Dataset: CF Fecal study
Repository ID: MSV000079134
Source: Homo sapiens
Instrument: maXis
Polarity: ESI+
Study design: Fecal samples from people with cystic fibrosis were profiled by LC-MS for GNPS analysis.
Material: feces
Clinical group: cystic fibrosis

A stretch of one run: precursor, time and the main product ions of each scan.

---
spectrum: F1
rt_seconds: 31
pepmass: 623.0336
Mz: [245.9396, 247.9391, 331.9538, 373.9598, 393.9691, 413.9727, 455.9940, 477.9900, 540.0003, 623.0330]
relInt: [40.0, 36.1, 39.3, 32.9, 37.9, 36.4, 37.1, 43.6, 89.3, 100.0]

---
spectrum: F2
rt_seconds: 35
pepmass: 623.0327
Mz: [289.9460, 331.9557, 351.9590, 353.9547, 393.9783, 411.9778, 455.9814, 540.0040, 558.0134, 623.0300]
relInt: [47.1, 40.7, 31.1, 29.9, 35.2, 41.3, 44.8, 62.2, 78.2, 100.0]

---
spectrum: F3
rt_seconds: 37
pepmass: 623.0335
Mz: [287.9427, 331.9493, 393.9682, 455.9879, 475.9938, 477.9977, 540.0052, 541.0115, 558.0172, 623.0311]
relInt: [44.2, 35.2, 34.7, 31.4, 39.6, 55.6, 100.0, 39.0, 34.4, 84.3]

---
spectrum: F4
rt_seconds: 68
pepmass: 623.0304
Mz: [247.9273, 331.9552, 351.9591, 393.9719, 455.9879, 457.9809, 477.9881, 540.0098, 558.0139, 623.0308]
relInt: [32.9, 43.9, 33.4, 54.4, 33.2, 32.0, 46.7, 71.2, 34.5, 100.0]

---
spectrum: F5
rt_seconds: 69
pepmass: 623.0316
Mz: [351.9603, 373.9637, 393.9767, 415.9744, 455.9854, 475.9932, 477.9960, 540.0066, 558.0249, 623.0292]
relInt: [36.3, 36.3, 37.6, 26.3, 53.0, 43.2, 79.3, 100.0, 68.0, 87.0]

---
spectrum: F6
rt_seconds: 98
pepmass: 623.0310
Mz: [288.9952, 393.9695, 413.9787, 415.9669, 475.9988, 477.9905, 540.0026, 541.0063, 558.0153, 623.0302]
relInt: [28.2, 65.7, 26.6, 30.8, 26.4, 44.3, 100.0, 25.6, 41.7, 84.5]

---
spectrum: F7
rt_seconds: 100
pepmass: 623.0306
Mz: [269.9328, 393.9722, 413.9803, 415.9709, 455.9842, 475.9960, 477.9881, 540.0068, 558.0179, 623.0319]
relInt: [28.4, 50.3, 43.7, 26.1, 44.6, 44.6, 62.2, 77.9, 31.0, 100.0]

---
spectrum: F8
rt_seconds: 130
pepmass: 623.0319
Mz: [267.9398, 331.9520, 393.9705, 413.9727, 457.9863, 475.9896, 477.9895, 540.0051, 558.0225, 623.0300]
relInt: [35.0, 40.7, 60.8, 25.6, 23.6, 30.7, 64.4, 100.0, 20.7, 97.4]

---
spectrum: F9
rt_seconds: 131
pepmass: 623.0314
Mz: [269.9367, 331.9525, 391.9743, 393.9684, 455.9871, 475.9893, 477.9866, 540.0039, 558.0110, 623.0294]
relInt: [41.5, 33.8, 26.0, 73.7, 44.3, 26.5, 55.9, 100.0, 36.3, 91.6]

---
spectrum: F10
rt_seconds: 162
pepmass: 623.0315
Mz: [287.9494, 289.9416, 393.9684, 413.9773, 455.9857, 475.9946, 477.9917, 540.0053, 558.0195, 623.0294]
relInt: [26.7, 30.8, 32.5, 18.8, 28.3, 24.5, 30.8, 70.6, 31.5, 100.0]

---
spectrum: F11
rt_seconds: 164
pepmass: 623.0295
Mz: [291.9348, 331.9494, 351.9634, 393.9659, 455.9825, 475.9950, 477.9900, 540.0034, 558.0203, 623.0306]
relInt: [22.1, 18.5, 19.4, 25.9, 22.4, 19.9, 36.1, 100.0, 26.4, 84.4]

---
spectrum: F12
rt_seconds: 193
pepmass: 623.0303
Mz: [182.9676, 287.9471, 291.9396, 393.9698, 444.2091, 455.9941, 475.9953, 477.9904, 540.0102, 623.0291]
relInt: [34.4, 38.8, 42.5, 52.0, 48.9, 44.4, 37.4, 67.3, 92.7, 100.0]

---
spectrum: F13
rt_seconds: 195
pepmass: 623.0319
Mz: [287.9442, 289.9432, 391.9830, 393.9799, 415.9736, 475.9967, 477.9914, 540.0040, 558.0127, 623.0308]
relInt: [30.4, 26.7, 25.9, 34.3, 29.3, 38.2, 26.3, 70.3, 35.1, 100.0]

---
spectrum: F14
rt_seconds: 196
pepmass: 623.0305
Mz: [125.9916, 289.9382, 393.9685, 413.9737, 455.9872, 475.9940, 477.9854, 540.0020, 558.0143, 623.0339]
relInt: [23.2, 24.4, 54.8, 25.1, 40.2, 38.5, 66.7, 100.0, 67.8, 64.4]

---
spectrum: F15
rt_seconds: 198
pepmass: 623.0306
Mz: [204.0868, 300.1552, 343.1280, 393.9680, 397.2093, 416.9590, 477.9877, 540.0075, 558.0129, 623.0275]
relInt: [24.6, 37.1, 21.6, 19.3, 33.0, 25.7, 35.2, 73.7, 40.0, 100.0]

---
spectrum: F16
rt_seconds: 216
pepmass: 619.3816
Mz: [209.1321, 213.1223, 329.9665, 331.9489, 391.9797, 393.9712, 475.9911, 540.0018, 558.0154, 619.3780]
relInt: [93.1, 100.0, 63.6, 55.9, 57.1, 79.0, 79.7, 79.0, 81.0, 96.3]

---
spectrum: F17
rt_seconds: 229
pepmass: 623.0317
Mz: [203.1027, 267.9427, 289.9417, 393.9716, 413.9771, 455.9878, 475.9893, 540.0016, 558.0090, 623.0331]
relInt: [41.2, 37.1, 55.3, 64.5, 41.2, 38.0, 46.6, 96.8, 62.3, 100.0]

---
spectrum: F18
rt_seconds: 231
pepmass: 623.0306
Mz: [288.9335, 359.1581, 373.9613, 413.9735, 415.9724, 475.9955, 477.9877, 540.0064, 558.0206, 623.0311]
relInt: [36.6, 50.7, 39.7, 59.3, 52.1, 59.7, 75.2, 92.1, 57.9, 100.0]

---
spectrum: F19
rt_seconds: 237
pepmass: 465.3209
Mz: [125.0954, 129.1007, 147.0793, 156.0740, 215.1376, 285.1637, 288.1136, 303.1925, 411.3010, 465.3189]
relInt: [11.6, 9.2, 10.4, 16.2, 10.2, 12.0, 9.4, 13.9, 9.3, 100.0]

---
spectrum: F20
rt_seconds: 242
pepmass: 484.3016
Mz: [110.0715, 112.0851, 156.0759, 156.1345, 420.2814, 421.2841, 438.2997, 439.2988, 440.3080, 484.3019]
relInt: [41.6, 5.1, 30.4, 4.2, 8.0, 4.7, 19.4, 5.0, 5.4, 100.0]

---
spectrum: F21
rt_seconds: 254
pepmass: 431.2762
Mz: [180.1043, 193.0949, 202.0879, 277.2206, 303.1684, 308.1754, 375.2622, 413.2755, 431.2767]
relInt: [7.6, 9.3, 7.7, 5.4, 7.7, 11.9, 5.8, 7.6, 100.0]

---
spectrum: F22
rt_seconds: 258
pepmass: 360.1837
Mz: [99.0435, 132.0097, 166.0921, 184.1146, 187.0802, 223.1651, 230.1202, 231.1210, 258.1146, 360.1845]
relInt: [11.0, 30.1, 8.5, 13.8, 14.4, 7.9, 100.0, 11.0, 9.6, 49.0]

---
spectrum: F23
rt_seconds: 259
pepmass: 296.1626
Mz: [110.0598, 124.0750, 125.0824, 136.0757, 148.0748, 164.0702, 265.2509, 283.1443, 285.1583, 296.1638]
relInt: [39.9, 92.6, 48.3, 20.9, 15.1, 29.9, 22.3, 21.7, 35.6, 100.0]

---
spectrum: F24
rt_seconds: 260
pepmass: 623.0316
Mz: [287.9433, 373.1732, 374.1777, 393.9756, 475.9925, 540.0070, 558.0181, 589.3000, 621.3347, 623.0295]
relInt: [32.0, 100.0, 36.9, 35.6, 30.5, 72.2, 38.8, 30.5, 63.1, 93.0]

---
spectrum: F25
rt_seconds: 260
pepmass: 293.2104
Mz: [110.0596, 124.0747, 125.0835, 136.0766, 164.0714, 211.1233, 224.1313, 239.1531, 269.1304, 285.1635]
relInt: [40.6, 100.0, 45.0, 40.3, 34.8, 50.5, 24.6, 24.9, 37.1, 37.5]

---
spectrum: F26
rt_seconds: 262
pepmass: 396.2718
Mz: [146.1226, 163.0786, 377.2767, 379.2954, 396.2720]
relInt: [3.0, 3.8, 4.2, 8.4, 100.0]

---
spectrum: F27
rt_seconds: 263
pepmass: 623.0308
Mz: [289.9502, 301.1554, 302.1602, 331.9485, 393.9659, 477.9878, 540.0083, 558.0180, 621.3270, 623.0283]
relInt: [33.3, 37.2, 45.0, 35.8, 52.0, 53.9, 51.1, 33.1, 74.2, 100.0]

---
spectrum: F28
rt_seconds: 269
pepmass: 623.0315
Mz: [183.1082, 243.1659, 319.1636, 331.9539, 393.9690, 475.9936, 477.9859, 540.0068, 558.0201, 623.0336]
relInt: [31.5, 28.0, 35.5, 59.1, 38.7, 49.2, 61.3, 100.0, 29.6, 81.4]

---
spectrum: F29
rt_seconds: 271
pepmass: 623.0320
Mz: [243.9353, 289.9422, 307.1608, 329.9581, 331.9528, 415.9687, 455.9889, 540.0032, 558.0124, 623.0316]
relInt: [37.1, 46.6, 34.3, 35.6, 53.2, 45.0, 36.3, 68.8, 83.1, 100.0]

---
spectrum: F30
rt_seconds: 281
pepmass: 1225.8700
Mz: [355.2654, 356.2672, 373.2762, 374.2775, 391.2845, 799.5726, 800.5748, 817.5859, 818.5878, 819.5886]
relInt: [90.6, 28.1, 100.0, 34.3, 16.2, 12.3, 6.6, 67.1, 50.9, 11.4]

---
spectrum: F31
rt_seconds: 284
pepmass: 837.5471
Mz: [372.2618, 427.2658, 428.2692, 429.1877, 429.2588, 430.2625, 431.2722, 433.2750, 447.2738, 837.5422]
relInt: [7.7, 33.0, 21.3, 7.9, 100.0, 26.6, 27.7, 8.9, 10.3, 10.5]

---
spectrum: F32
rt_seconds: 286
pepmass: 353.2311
Mz: [105.0680, 159.1174, 173.1348, 179.0694, 189.1687, 213.1663, 351.1284, 353.2299]
relInt: [3.5, 3.2, 4.9, 3.0, 4.6, 3.9, 3.1, 100.0]

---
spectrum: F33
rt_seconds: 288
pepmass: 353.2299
Mz: [145.1008, 195.1351, 211.1424, 353.2295]
relInt: [10.8, 5.0, 5.0, 100.0]

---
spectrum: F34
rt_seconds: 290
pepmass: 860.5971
Mz: [337.2552, 359.2695, 360.2578, 377.2781, 378.2836, 395.2896, 396.2929, 397.3047, 591.3136, 860.5978]
relInt: [6.8, 14.4, 4.9, 50.0, 9.2, 100.0, 23.2, 13.0, 5.6, 8.9]

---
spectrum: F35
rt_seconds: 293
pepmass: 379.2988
Mz: [147.0809, 163.0754, 175.0758, 175.1115, 245.1901, 273.1852, 344.2585, 361.2866, 362.2882, 379.2973]
relInt: [9.5, 6.5, 5.8, 5.1, 4.8, 5.2, 12.7, 100.0, 23.9, 85.4]

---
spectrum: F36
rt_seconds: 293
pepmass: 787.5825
Mz: [185.0954, 245.1909, 273.1842, 344.2585, 361.2841, 362.2870, 379.2958, 380.2986, 381.3022, 406.3137]
relInt: [2.3, 2.5, 4.6, 13.3, 44.6, 12.7, 100.0, 27.8, 5.5, 2.3]

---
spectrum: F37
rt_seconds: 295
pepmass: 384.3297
Mz: [119.0864, 348.2885, 349.2921, 365.3164, 366.3193]
relInt: [2.1, 12.2, 4.5, 100.0, 27.3]

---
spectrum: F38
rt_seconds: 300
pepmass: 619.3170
Mz: [268.9871, 349.9690, 393.9778, 413.9720, 475.9904, 477.9930, 540.0059, 585.2481, 589.2977, 619.3145]
relInt: [47.3, 71.4, 71.0, 53.1, 43.8, 66.5, 100.0, 39.3, 40.6, 58.9]

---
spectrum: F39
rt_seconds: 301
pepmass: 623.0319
Mz: [206.9680, 289.9417, 291.9441, 352.9398, 393.9713, 413.9779, 540.0099, 558.0125, 621.3837, 623.0321]
relInt: [30.3, 32.2, 28.1, 33.4, 63.1, 28.7, 100.0, 42.6, 29.0, 91.5]

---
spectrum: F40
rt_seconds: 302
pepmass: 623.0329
Mz: [289.9413, 331.9521, 351.9570, 353.9588, 455.9924, 457.9783, 475.9980, 540.0054, 558.0170, 623.0281]
relInt: [29.0, 68.3, 31.9, 39.0, 28.4, 33.7, 42.3, 83.7, 66.8, 100.0]

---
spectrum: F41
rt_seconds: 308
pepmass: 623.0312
Mz: [132.0644, 246.9236, 299.1338, 331.9547, 351.9598, 393.9719, 413.9731, 540.0071, 621.2819, 623.0302]
relInt: [17.9, 24.9, 18.8, 34.5, 28.6, 20.7, 26.0, 33.8, 15.7, 100.0]

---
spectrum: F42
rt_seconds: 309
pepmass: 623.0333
Mz: [204.9682, 248.9814, 351.9625, 393.9772, 413.9748, 455.9867, 540.0076, 558.0170, 621.2889, 623.0330]
relInt: [24.0, 24.9, 34.1, 38.0, 27.7, 32.3, 84.8, 27.4, 47.2, 100.0]

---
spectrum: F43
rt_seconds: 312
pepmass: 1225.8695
Mz: [355.2643, 356.2666, 373.2758, 374.2776, 375.2802, 391.2830, 799.5716, 817.5845, 818.5865, 819.5882]
relInt: [80.8, 19.4, 100.0, 33.5, 3.1, 6.1, 2.3, 77.1, 49.7, 11.3]

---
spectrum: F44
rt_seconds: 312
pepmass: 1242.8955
Mz: [355.2635, 373.2741, 374.2765, 426.3217, 427.3241, 431.2760, 817.5809, 818.5842, 834.6086, 835.6117]
relInt: [47.3, 100.0, 20.4, 77.7, 24.8, 15.3, 26.1, 14.6, 76.1, 36.6]

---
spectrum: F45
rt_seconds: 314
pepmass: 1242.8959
Mz: [355.2605, 373.2734, 374.2766, 426.3220, 427.3280, 431.2766, 817.5886, 834.6064, 835.6129, 839.5617]
relInt: [35.1, 100.0, 24.2, 71.1, 14.5, 24.9, 23.2, 48.7, 25.0, 15.6]

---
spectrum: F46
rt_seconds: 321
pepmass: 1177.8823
Mz: [339.2677, 357.2788, 358.2815, 375.2893, 376.2930, 749.5690, 767.5812, 768.5818, 785.5914, 786.5928]
relInt: [4.6, 100.0, 23.1, 16.1, 5.8, 7.2, 6.3, 4.1, 6.8, 4.2]

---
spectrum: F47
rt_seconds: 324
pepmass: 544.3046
Mz: [133.1042, 162.1124, 163.1154, 238.1610, 280.1727, 341.1885, 383.1960, 485.2247, 486.2374, 544.3033]
relInt: [2.8, 100.0, 19.6, 5.2, 4.5, 5.6, 5.9, 5.8, 2.9, 30.1]

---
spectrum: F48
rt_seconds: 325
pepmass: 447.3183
Mz: [131.0825, 153.1022, 185.1347, 367.2884, 413.3014, 414.3023, 415.3091, 447.3185]
relInt: [3.6, 3.8, 5.2, 4.1, 19.3, 9.6, 6.4, 100.0]

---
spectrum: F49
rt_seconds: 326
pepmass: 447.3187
Mz: [105.0698, 133.0949, 147.1161, 159.1182, 175.1462, 235.1459, 413.3019, 414.2985, 431.3160, 447.3190]
relInt: [5.1, 8.3, 7.2, 4.7, 4.5, 6.6, 11.6, 8.7, 6.4, 100.0]

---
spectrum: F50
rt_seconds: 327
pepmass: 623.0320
Mz: [287.1429, 393.9708, 411.9817, 413.9691, 455.9854, 477.9856, 540.0054, 558.0192, 606.3868, 623.0323]
relInt: [46.3, 100.0, 45.8, 42.7, 66.1, 80.6, 59.1, 50.2, 58.6, 100.0]

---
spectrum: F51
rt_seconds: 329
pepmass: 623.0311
Mz: [274.9322, 299.2550, 331.9465, 393.9720, 413.9760, 455.9807, 475.9954, 477.9847, 540.0035, 623.0300]
relInt: [35.4, 37.5, 62.8, 34.1, 35.4, 42.4, 50.3, 52.1, 77.2, 100.0]

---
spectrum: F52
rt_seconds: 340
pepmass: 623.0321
Mz: [287.9445, 311.9481, 351.9591, 393.9735, 413.9791, 446.3394, 475.9921, 477.9824, 540.0032, 623.0321]
relInt: [19.3, 20.8, 27.9, 23.7, 25.8, 34.0, 32.1, 37.2, 74.1, 100.0]

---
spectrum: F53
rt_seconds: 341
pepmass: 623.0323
Mz: [291.9391, 331.9514, 393.9673, 413.9846, 415.9709, 455.9767, 475.9956, 477.9883, 540.0032, 623.0410]
relInt: [25.8, 40.9, 26.6, 29.4, 33.3, 34.1, 30.7, 64.1, 100.0, 64.6]

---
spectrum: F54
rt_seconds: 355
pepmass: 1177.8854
Mz: [339.2687, 357.2807, 358.2831, 359.2858, 375.2900, 376.2914, 393.2993, 785.5947, 786.5967, 787.5982]
relInt: [4.3, 100.0, 29.4, 3.4, 9.4, 2.2, 2.3, 40.8, 21.5, 4.7]

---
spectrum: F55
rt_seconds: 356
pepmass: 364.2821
Mz: [362.2668, 364.2820]
relInt: [10.8, 100.0]

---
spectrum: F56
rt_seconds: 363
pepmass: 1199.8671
Mz: [415.2816, 416.2847, 417.2879, 433.2965, 434.2888, 456.3097, 807.5733, 807.6782, 808.5752, 809.5773]
relInt: [100.0, 22.6, 4.6, 16.9, 3.8, 3.6, 54.3, 5.6, 24.9, 5.1]

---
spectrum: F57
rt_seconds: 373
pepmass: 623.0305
Mz: [162.1095, 322.2731, 333.9447, 351.9650, 413.9751, 475.9934, 477.9921, 540.0057, 558.0154, 623.0327]
relInt: [26.7, 57.1, 23.7, 20.8, 27.5, 34.0, 26.5, 47.8, 21.0, 100.0]

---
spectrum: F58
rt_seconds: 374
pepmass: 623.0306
Mz: [168.0010, 211.0351, 353.9515, 393.9640, 455.9936, 475.9871, 477.9884, 540.0039, 558.0194, 623.0301]
relInt: [30.4, 28.3, 32.1, 44.8, 33.8, 31.8, 30.6, 100.0, 44.8, 83.2]

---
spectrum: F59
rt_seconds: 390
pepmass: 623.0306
Mz: [155.0105, 246.9155, 324.2869, 331.9543, 393.9726, 413.9766, 475.9917, 477.9990, 540.0065, 623.0341]
relInt: [71.6, 47.8, 100.0, 41.7, 49.7, 58.7, 47.8, 65.8, 98.2, 81.3]

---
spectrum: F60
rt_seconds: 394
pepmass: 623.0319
Mz: [287.9485, 351.9602, 371.9614, 393.9706, 413.9708, 455.9900, 477.9922, 540.0065, 558.0104, 623.0311]
relInt: [32.8, 45.5, 33.3, 88.3, 54.7, 37.2, 43.1, 92.0, 49.2, 100.0]

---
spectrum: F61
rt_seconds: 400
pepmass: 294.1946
Mz: [112.0261, 131.0004, 149.0099, 183.1743, 203.1111, 257.2109, 258.2151, 275.1520, 275.2209, 294.1971]
relInt: [24.8, 25.2, 25.9, 31.4, 72.0, 100.0, 44.0, 30.4, 19.6, 57.6]

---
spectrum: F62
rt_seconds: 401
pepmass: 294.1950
Mz: [112.0277, 163.1082, 165.1644, 183.1742, 184.1753, 203.1116, 257.2117, 258.2103, 275.1499, 294.1917]
relInt: [31.3, 32.1, 26.4, 45.5, 26.1, 26.1, 53.7, 45.5, 30.6, 100.0]

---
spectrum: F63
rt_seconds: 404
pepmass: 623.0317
Mz: [155.0099, 331.9593, 351.9563, 353.9580, 393.9718, 413.9744, 455.9832, 477.9833, 540.0020, 623.0314]
relInt: [34.3, 48.5, 25.8, 27.0, 45.8, 28.8, 29.7, 36.4, 84.9, 100.0]

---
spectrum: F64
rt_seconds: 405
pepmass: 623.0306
Mz: [204.9731, 291.9360, 351.9583, 393.9655, 415.9747, 475.9873, 477.9947, 540.0072, 558.0183, 623.0310]
relInt: [22.6, 27.5, 30.4, 40.3, 43.9, 25.7, 36.9, 100.0, 38.2, 70.6]

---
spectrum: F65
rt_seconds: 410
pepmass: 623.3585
Mz: [257.1431, 275.1553, 290.9297, 293.1556, 413.9747, 477.9876, 540.0037, 558.0198, 587.3835, 623.3540]
relInt: [40.5, 100.0, 35.9, 42.6, 44.0, 50.7, 42.6, 37.7, 36.3, 64.4]

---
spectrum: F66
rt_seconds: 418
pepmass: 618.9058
Mz: [233.1881, 540.0045, 558.0090]
relInt: [29.4, 100.0, 63.5]

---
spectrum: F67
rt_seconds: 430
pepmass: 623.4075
Mz: [165.0907, 166.0934, 415.9744, 427.3556, 428.3605, 455.9873, 477.9891, 540.0066, 620.4327, 623.4047]
relInt: [100.0, 7.2, 12.4, 36.7, 12.2, 12.5, 9.7, 8.7, 8.7, 11.9]

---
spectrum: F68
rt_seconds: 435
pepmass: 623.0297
Mz: [165.0886, 167.9984, 331.9545, 393.9731, 415.9692, 475.9880, 477.9857, 540.0061, 558.0146, 623.0308]
relInt: [42.3, 28.8, 25.5, 25.3, 24.4, 35.7, 29.1, 85.1, 40.4, 100.0]

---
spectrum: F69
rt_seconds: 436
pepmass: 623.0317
Mz: [165.0914, 289.9406, 331.9579, 393.9743, 413.9783, 455.9911, 477.9847, 540.0065, 558.0087, 623.0344]
relInt: [75.8, 48.4, 63.1, 49.6, 40.5, 48.8, 43.6, 68.6, 62.3, 100.0]

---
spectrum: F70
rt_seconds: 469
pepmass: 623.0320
Mz: [125.9904, 331.9502, 339.1994, 372.9488, 415.9788, 457.9799, 477.9883, 540.0056, 558.0196, 623.0252]
relInt: [33.1, 41.7, 27.1, 36.3, 31.4, 27.1, 40.6, 72.9, 55.1, 100.0]

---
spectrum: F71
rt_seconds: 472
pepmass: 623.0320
Mz: [125.9886, 165.0914, 291.9389, 331.9540, 395.9629, 457.9972, 475.9884, 477.9917, 540.0040, 623.0348]
relInt: [25.2, 43.3, 21.5, 49.3, 21.8, 26.5, 39.1, 69.8, 43.0, 100.0]

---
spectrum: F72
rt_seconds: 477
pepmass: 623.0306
Mz: [319.2247, 320.2274, 323.2557, 325.2340, 393.9702, 475.9905, 477.9911, 540.0075, 558.0179, 623.0364]
relInt: [100.0, 38.5, 25.6, 19.9, 18.8, 21.2, 30.8, 27.1, 30.6, 33.8]

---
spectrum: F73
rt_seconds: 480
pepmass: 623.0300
Mz: [245.9372, 277.2160, 319.2206, 331.9530, 393.9835, 455.9785, 475.9942, 477.9846, 540.0084, 623.0283]
relInt: [46.1, 53.4, 42.9, 79.0, 63.0, 67.5, 49.3, 84.0, 80.3, 100.0]

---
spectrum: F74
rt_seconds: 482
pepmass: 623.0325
Mz: [245.9403, 269.9368, 331.9557, 393.9736, 413.9738, 415.9626, 475.9892, 477.9844, 540.0002, 623.0339]
relInt: [37.4, 29.5, 34.2, 53.5, 28.9, 24.0, 32.7, 54.7, 62.3, 100.0]

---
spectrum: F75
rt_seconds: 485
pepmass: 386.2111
Mz: [173.0392, 178.9998, 203.0348, 297.1646, 324.1749, 326.1720, 368.1998, 369.2018, 370.1995, 386.2123]
relInt: [9.4, 9.6, 7.5, 8.0, 20.4, 15.2, 34.0, 14.0, 24.0, 100.0]

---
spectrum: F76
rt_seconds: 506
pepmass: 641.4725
Mz: [321.2398, 341.2519, 343.2234, 344.2263, 346.2703]
relInt: [9.0, 4.8, 100.0, 35.4, 11.9]

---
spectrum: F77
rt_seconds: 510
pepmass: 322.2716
Mz: [321.2398, 322.2709]
relInt: [31.5, 100.0]

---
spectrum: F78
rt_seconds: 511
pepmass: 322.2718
Mz: [321.2387, 322.2721]
relInt: [21.9, 100.0]

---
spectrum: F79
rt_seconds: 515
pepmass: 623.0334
Mz: [165.0926, 269.9372, 290.9216, 331.9501, 415.9730, 429.3741, 477.9900, 540.0027, 559.0183, 623.0371]
relInt: [100.0, 19.4, 19.2, 19.6, 26.7, 29.4, 23.0, 28.6, 22.0, 40.7]

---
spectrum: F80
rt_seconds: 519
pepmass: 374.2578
Mz: [95.0867, 149.1333, 161.1302, 245.2245, 263.2375, 264.2394, 337.2141, 337.2722, 338.2763, 355.2798]
relInt: [24.2, 23.2, 22.7, 68.0, 100.0, 36.8, 21.1, 40.8, 21.7, 26.5]

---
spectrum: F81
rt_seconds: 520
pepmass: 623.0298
Mz: [165.0918, 393.9639, 413.9815, 415.9746, 475.9884, 477.9869, 540.0025, 541.0156, 558.0158, 623.0299]
relInt: [29.5, 24.3, 26.0, 24.3, 23.6, 41.7, 29.0, 27.6, 32.5, 100.0]

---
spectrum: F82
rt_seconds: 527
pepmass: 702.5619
Mz: [229.1580, 348.2870, 349.2911, 350.2892, 377.2653, 378.2689, 379.2753]
relInt: [6.6, 100.0, 30.4, 5.6, 55.3, 20.4, 3.9]

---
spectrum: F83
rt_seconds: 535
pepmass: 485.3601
Mz: [113.0967, 140.0676, 165.0905, 168.0382, 483.3390, 485.3599]
relInt: [4.8, 8.5, 4.7, 8.3, 7.4, 100.0]

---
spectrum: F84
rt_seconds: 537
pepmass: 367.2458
Mz: [201.1513, 223.1279, 297.1192, 301.1451, 303.1420, 319.1567, 320.1621, 344.1699, 365.2614, 367.2458]
relInt: [4.0, 3.7, 5.2, 4.9, 7.0, 10.2, 3.4, 4.7, 3.5, 100.0]

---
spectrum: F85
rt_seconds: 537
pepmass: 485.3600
Mz: [208.1337, 485.3589]
relInt: [6.7, 100.0]

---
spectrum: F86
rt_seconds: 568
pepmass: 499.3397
Mz: [140.0691, 499.3396]
relInt: [10.3, 100.0]

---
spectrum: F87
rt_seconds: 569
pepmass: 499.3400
Mz: [140.0671, 499.3390]
relInt: [5.1, 100.0]

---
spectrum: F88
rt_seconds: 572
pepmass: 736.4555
Mz: [130.0481, 162.0220, 165.0905, 166.0954, 179.0483, 184.0735, 233.0586, 308.0906, 734.5679, 736.4498]
relInt: [14.1, 24.4, 61.9, 9.2, 34.9, 48.5, 13.8, 100.0, 11.6, 24.5]

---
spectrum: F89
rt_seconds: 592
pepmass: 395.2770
Mz: [159.1159, 306.2787, 307.2790, 324.2862, 367.1953, 393.2995, 395.2761]
relInt: [3.7, 18.3, 2.9, 10.9, 3.4, 3.9, 100.0]

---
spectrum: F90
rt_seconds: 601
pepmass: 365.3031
Mz: [363.2872, 365.3025]
relInt: [78.9, 100.0]

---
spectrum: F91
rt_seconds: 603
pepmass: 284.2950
Mz: [247.2367, 284.2950]
relInt: [2.1, 100.0]

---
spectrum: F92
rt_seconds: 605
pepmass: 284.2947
Mz: [284.2948, 284.3634]
relInt: [100.0, 4.3]

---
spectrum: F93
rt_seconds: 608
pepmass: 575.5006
Mz: [123.1156, 127.0372, 133.0989, 135.1145, 147.1156, 297.2817, 395.3669, 396.3699, 573.4832, 575.5018]
relInt: [9.1, 12.2, 9.5, 14.0, 9.6, 9.9, 37.6, 16.5, 39.5, 100.0]

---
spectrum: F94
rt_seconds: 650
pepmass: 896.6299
Mz: [264.2683, 265.2523, 282.2806, 300.2901, 554.5134, 555.5143, 572.5234, 573.5275, 574.5286, 896.6357]
relInt: [10.0, 21.1, 16.5, 19.5, 40.8, 20.3, 100.0, 50.9, 9.9, 12.6]

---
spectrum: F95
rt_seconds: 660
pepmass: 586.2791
Mz: [157.1021, 273.1186, 273.1608, 288.1460, 289.1509, 299.1388, 301.1556, 302.1579, 504.3608, 586.2757]
relInt: [3.8, 7.6, 5.3, 21.1, 7.3, 17.8, 100.0, 12.6, 3.6, 8.0]

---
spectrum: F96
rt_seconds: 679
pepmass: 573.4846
Mz: [121.1045, 139.1096, 139.1467, 149.1352, 167.1402, 179.1785, 247.2430, 265.2515, 297.2782, 573.4852]
relInt: [10.4, 11.2, 9.7, 14.3, 9.7, 10.7, 20.6, 39.5, 66.0, 100.0]

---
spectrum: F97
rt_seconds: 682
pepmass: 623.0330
Mz: [236.2362, 250.2492, 262.2489, 264.2666, 265.2683, 477.9969, 540.0073, 604.5992, 605.6006, 623.0289]
relInt: [34.2, 26.4, 37.5, 100.0, 40.3, 27.8, 48.9, 84.7, 58.4, 70.8]

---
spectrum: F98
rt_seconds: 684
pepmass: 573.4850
Mz: [107.0869, 109.1002, 149.1311, 153.1252, 191.1792, 247.2416, 263.2357, 265.2510, 297.2779, 573.4837]
relInt: [9.9, 10.8, 12.6, 10.8, 13.4, 24.4, 11.1, 45.3, 74.1, 100.0]

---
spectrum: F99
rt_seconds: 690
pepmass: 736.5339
Mz: [124.9985, 184.0722, 185.0758, 282.2754, 304.2615, 482.3081, 734.5708, 736.5307]
relInt: [8.6, 100.0, 4.2, 4.9, 5.1, 5.9, 20.0, 96.8]

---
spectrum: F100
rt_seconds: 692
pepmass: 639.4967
Mz: [157.1188, 177.1132, 278.2824, 297.2783, 298.2792, 601.5130, 618.6178, 619.5339, 637.5415, 639.4957]
relInt: [7.2, 6.5, 10.7, 14.1, 8.0, 5.5, 7.2, 6.3, 5.8, 100.0]

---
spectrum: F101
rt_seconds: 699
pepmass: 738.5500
Mz: [163.1006, 166.0995, 184.0738, 185.0760, 461.3428, 599.5084, 734.5633, 735.5737, 736.4504, 738.5503]
relInt: [5.9, 5.9, 36.9, 7.6, 6.0, 6.0, 12.2, 13.7, 5.7, 100.0]

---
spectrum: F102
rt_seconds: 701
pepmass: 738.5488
Mz: [162.1009, 165.1107, 184.0737, 185.0750, 186.0738, 414.2991, 734.5638, 735.4548, 735.5792, 738.5474]
relInt: [7.5, 3.4, 27.0, 8.1, 4.1, 5.6, 8.1, 5.7, 9.5, 100.0]

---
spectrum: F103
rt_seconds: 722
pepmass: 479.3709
Mz: [279.1965, 479.3708]
relInt: [3.8, 100.0]

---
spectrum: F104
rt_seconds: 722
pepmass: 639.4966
Mz: [264.2707, 265.2727, 337.2742, 357.2807, 600.6053, 603.4110, 618.6193, 619.5139, 619.6219, 639.4949]
relInt: [30.8, 8.1, 8.4, 9.8, 5.6, 6.0, 17.7, 8.7, 15.0, 100.0]

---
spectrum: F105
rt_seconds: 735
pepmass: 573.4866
Mz: [135.1187, 151.1491, 245.2273, 247.2408, 263.2423, 265.2544, 297.2767, 530.5373, 573.4837]
relInt: [9.8, 5.4, 6.8, 9.2, 7.2, 12.4, 6.3, 9.6, 100.0]

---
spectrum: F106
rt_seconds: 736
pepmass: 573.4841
Mz: [245.2229, 295.2670, 297.2799, 530.5189, 573.4860]
relInt: [4.9, 4.8, 5.3, 3.4, 100.0]

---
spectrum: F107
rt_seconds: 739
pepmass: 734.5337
Mz: [124.9976, 177.1238, 184.0730, 414.2901, 415.3026, 416.3058, 436.2722, 454.2921, 455.2927, 734.5333]
relInt: [4.9, 5.7, 35.6, 4.1, 15.1, 5.7, 6.4, 12.8, 9.4, 100.0]

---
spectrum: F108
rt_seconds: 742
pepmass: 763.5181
Mz: [101.0715, 102.0696, 184.0737, 760.5806, 761.5837, 763.5266]
relInt: [100.0, 8.8, 20.4, 10.6, 5.2, 7.0]

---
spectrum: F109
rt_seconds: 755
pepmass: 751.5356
Mz: [109.1014, 397.2781, 653.3207, 663.4475, 709.3808, 709.5008, 710.3848, 711.3824, 712.3819, 751.5380]
relInt: [5.4, 5.6, 6.1, 6.7, 100.0, 6.6, 48.5, 41.9, 28.6, 18.5]

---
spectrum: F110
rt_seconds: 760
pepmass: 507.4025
Mz: [224.2354, 236.2394, 254.2871, 264.2694, 282.3214, 474.4581, 492.4766, 504.2832, 504.5121, 507.4034]
relInt: [8.0, 10.7, 18.0, 21.1, 10.2, 7.3, 21.6, 12.5, 10.5, 100.0]

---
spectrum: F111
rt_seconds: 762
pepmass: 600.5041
Mz: [165.1565, 205.1117, 265.2627, 297.2802, 298.2830, 315.2337, 316.2321, 532.4697, 600.5047]
relInt: [8.4, 7.7, 8.1, 32.2, 12.6, 14.6, 17.1, 18.6, 100.0]

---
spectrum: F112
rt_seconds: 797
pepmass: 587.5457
Mz: [585.4858, 587.5454]
relInt: [5.9, 100.0]

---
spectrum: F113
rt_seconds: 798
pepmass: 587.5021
Mz: [585.4857, 587.5016]
relInt: [9.9, 100.0]

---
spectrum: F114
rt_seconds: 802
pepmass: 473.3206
Mz: [150.0090, 160.0046, 199.0583, 200.0636, 202.0623, 213.0731, 267.1184, 268.1168, 471.3305, 473.3207]
relInt: [10.0, 6.5, 4.9, 46.0, 13.7, 4.6, 12.9, 5.7, 18.4, 100.0]

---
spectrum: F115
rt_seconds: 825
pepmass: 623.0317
Mz: [331.9524, 351.9671, 413.9756, 475.9941, 477.9897, 494.0117, 540.0081, 623.0312]
relInt: [47.3, 24.6, 42.2, 89.1, 37.5, 27.0, 100.0, 83.6]

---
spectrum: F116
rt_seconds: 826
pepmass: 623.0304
Mz: [291.9377, 331.9521, 349.9610, 393.9708, 413.9869, 457.9879, 475.9947, 540.0052, 558.0170, 623.0259]
relInt: [35.0, 34.4, 34.0, 56.1, 42.6, 39.9, 31.0, 42.9, 51.8, 100.0]

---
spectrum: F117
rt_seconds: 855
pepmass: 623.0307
Mz: [291.9403, 331.9500, 393.9709, 413.9767, 455.9875, 475.9898, 477.9893, 540.0002, 558.0236, 623.0291]
relInt: [32.3, 43.2, 33.1, 43.7, 30.6, 33.7, 48.4, 62.9, 53.2, 100.0]

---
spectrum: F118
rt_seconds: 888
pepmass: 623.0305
Mz: [289.9433, 329.9569, 393.9712, 413.9774, 415.9731, 477.9869, 540.0086, 541.0018, 558.0127, 623.0319]
relInt: [29.5, 39.4, 27.5, 40.8, 29.3, 96.2, 50.5, 32.0, 28.6, 100.0]
